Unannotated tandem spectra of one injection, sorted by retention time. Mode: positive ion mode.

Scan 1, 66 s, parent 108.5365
87.0042|100 96.0109|68 100.0167|58 105.0142|44

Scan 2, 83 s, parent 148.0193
104.0106|27 119.0480|23 121.9644|24 124.1105|23 130.0900|22 148.0170|100

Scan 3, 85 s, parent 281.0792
81.0689|9 105.0314|8 149.0689|10 166.0886|8 173.1366|9 177.0547|22 192.9805|9 206.0544|8 209.0236|8 247.0667|8 260.0764|8 269.0749|9 270.0875|8 281.0800|100

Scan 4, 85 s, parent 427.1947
126.0584|13 138.0397|11 144.0831|11 151.0834|11 164.0415|13 177.0547|26 233.1816|13 238.0320|12 247.1103|11 293.1021|10 361.9541|12 425.1294|11 425.1722|36 427.1909|100

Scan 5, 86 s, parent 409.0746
136.0611|7 145.0254|8 145.0494|6 147.0489|17 177.0558|66 199.0358|20 213.0393|6 231.0559|8 233.0280|24 249.0543|6 287.0651|6 366.0821|6 407.1449|11 409.0790|100

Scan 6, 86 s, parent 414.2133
121.0636|24 130.0882|14 136.0603|25 147.0486|20 163.0379|12 174.0753|14 177.0514|18 310.0412|13 338.0667|11 348.0706|14 396.2057|12 412.0967|33 412.1467|36 414.2195|100

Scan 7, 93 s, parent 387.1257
145.0284|11 177.0547|100 178.0523|5 187.0251|4 207.1376|6 245.0349|3 301.1245|6 316.0877|4 343.1336|9 344.1370|7 345.2525|5 347.0120|4 385.1560|8 387.1255|57

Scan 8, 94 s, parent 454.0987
133.1088|15 151.0404|14 160.0747|14 170.0811|18 177.0544|16 178.0494|35 206.0450|100 208.0626|21 259.1527|21 261.0211|15 261.1267|15 273.0189|17 311.0338|24 454.0948|87

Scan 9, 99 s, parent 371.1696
119.0442|24 124.0394|20 147.0438|58 149.0576|12 177.0537|45 219.0172|12 250.0726|17 259.1004|12 268.0857|16 327.1597|28 353.0971|14 360.1189|11 369.1333|13 371.1688|100

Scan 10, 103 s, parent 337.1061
153.0827|7 176.0831|7 177.0662|7 220.0822|6 229.0844|12 247.0969|6 251.0129|8 283.1449|6 303.1126|6 314.0621|7 330.9522|7 331.0675|7 335.1190|9 337.1078|100

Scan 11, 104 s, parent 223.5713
83.0497|20 140.0218|12 142.9993|19 161.0118|13 169.0481|17 177.0095|14 178.0490|28 189.0622|17 202.9865|16 203.0248|20 203.0511|18 207.1426|14 212.0665|100 219.0072|20

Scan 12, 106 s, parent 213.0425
121.0635|100 123.0427|34 125.9827|47 142.9822|41 160.9767|40 162.0064|96 172.9673|52 173.0043|33 177.0090|36 179.0404|35 191.0411|30 194.0743|32 200.0546|36 204.0852|29

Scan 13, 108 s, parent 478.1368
127.0432|11 140.0733|8 149.0980|10 164.0381|8 177.0522|7 251.0583|15 300.0435|10 301.0610|51 303.0692|9 316.0852|100 317.0883|20 337.0707|9 376.0606|9 475.2122|11

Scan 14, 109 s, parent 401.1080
85.0281|7 123.0804|7 145.0305|14 147.1173|9 149.0614|11 177.0567|94 178.0564|13 189.1244|15 207.1366|36 223.1330|9 225.1517|10 239.1440|7 271.0450|11 401.1030|100

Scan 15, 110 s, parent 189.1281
105.0733|8 121.1021|10 143.0776|8 143.9912|7 145.1041|22 147.1150|22 159.1190|9 171.1225|10 173.0728|12 181.9473|6 189.1251|100

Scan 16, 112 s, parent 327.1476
149.0590|29 159.1187|20 167.0702|75 205.1253|60 206.1251|21 223.1362|100 228.0819|20 239.0658|24 241.0509|24 253.0862|22 259.0985|23 271.0985|35 297.1136|42 309.1349|22

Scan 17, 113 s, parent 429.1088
165.0899|23 167.1076|17 178.0576|13 184.0319|23 207.0549|17 241.0446|15 253.1163|16 271.1223|100 289.1272|16 297.1059|54 315.1143|99 316.1159|16 339.1101|20 429.1080|20

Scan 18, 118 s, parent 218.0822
115.0557|13 133.0663|19 134.1264|11 158.9920|10 161.0624|100 161.9789|13 162.0650|12 174.0137|10 180.0484|11 194.9307|8 200.0475|8 203.0732|8 206.0625|8 215.0187|9

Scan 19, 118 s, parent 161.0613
105.0718|13 107.0892|9 131.9775|8 133.0682|30 161.0620|100

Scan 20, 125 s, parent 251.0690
98.9716|11 116.9661|14 119.0255|15 127.0376|14 137.0246|12 175.9981|10 177.1272|11 178.0655|15 186.0911|11 194.0449|10 235.9370|16 247.0878|16 249.0838|12 251.0705|100

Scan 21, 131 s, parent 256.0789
116.9867|41 189.0546|34 189.1235|28 201.0551|25 205.0501|40 207.1358|53 208.1433|28 227.0688|84 228.9047|24 229.0520|100 234.9409|29 237.0535|33 243.0695|34 252.9522|58

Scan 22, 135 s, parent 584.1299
283.0628|22 313.0747|54 369.0273|21 387.0377|51 388.0419|19 399.0364|24 405.0501|52 417.0497|19 437.0885|45 455.0952|74 489.0678|30 518.1165|26 565.1521|20 584.1301|100

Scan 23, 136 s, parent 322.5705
177.0047|22 189.0292|12 222.0311|11 245.0405|16 281.0830|30 283.0628|13 291.7848|11 295.0656|31 302.0564|22 311.0611|45 313.0397|15 313.0670|26 320.0692|100 321.0642|12

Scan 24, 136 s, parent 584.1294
313.0714|25 351.0165|8 387.0372|35 405.0509|25 415.1063|12 429.0515|7 433.1097|19 437.0804|13 455.0968|30 456.0867|8 489.0727|11 518.1064|13 565.1517|15 584.1305|100

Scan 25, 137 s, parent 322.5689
162.0160|9 181.0119|10 215.0287|9 254.0451|27 265.0804|10 266.0594|16 281.0772|27 297.1025|9 299.0925|17 302.0490|10 304.0916|11 311.0559|50 313.0717|38 320.0662|100

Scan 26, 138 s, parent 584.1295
135.1148|21 169.0511|20 229.0918|22 233.0757|20 313.0749|35 335.1068|18 351.0204|21 369.0241|18 405.0494|37 433.1190|25 435.0552|26 455.0895|25 524.6012|20 584.1321|100

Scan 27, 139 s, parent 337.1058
160.0117|9 195.1395|8 215.1457|8 223.0816|9 234.0909|8 262.1219|10 278.0400|9 287.0818|11 294.0591|12 312.0827|11 316.1027|9 317.1559|8 323.1715|9 337.1071|100

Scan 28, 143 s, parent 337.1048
131.0365|8 158.9957|13 195.0369|10 201.0132|14 205.0605|9 274.0635|11 287.0605|59 291.0385|9 293.1076|8 307.1118|11 312.1130|10 326.7788|10 335.0743|13 337.1055|100

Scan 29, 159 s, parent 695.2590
281.1072|40 299.1177|100 300.1205|11 317.1275|53 367.1082|18 385.1194|29 403.1260|24 471.1194|30 489.1242|13 505.2462|35 523.2568|18 591.2458|20 609.2592|16 695.2620|38

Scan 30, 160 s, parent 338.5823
133.1036|14 171.0249|12 182.0285|15 187.0374|13 214.1219|14 237.0287|16 271.0047|19 271.0612|100 272.0146|15 275.0509|12 318.0776|27 320.0562|15 320.0978|16 327.0654|17

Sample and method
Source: Citrus sinensis
Instrument: maXis 4G
Preparation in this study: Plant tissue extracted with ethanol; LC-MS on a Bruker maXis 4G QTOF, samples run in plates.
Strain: Hamlin
Genotype: rootstock: Swingle
Hlb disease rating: 1
Material: Leaf
Title: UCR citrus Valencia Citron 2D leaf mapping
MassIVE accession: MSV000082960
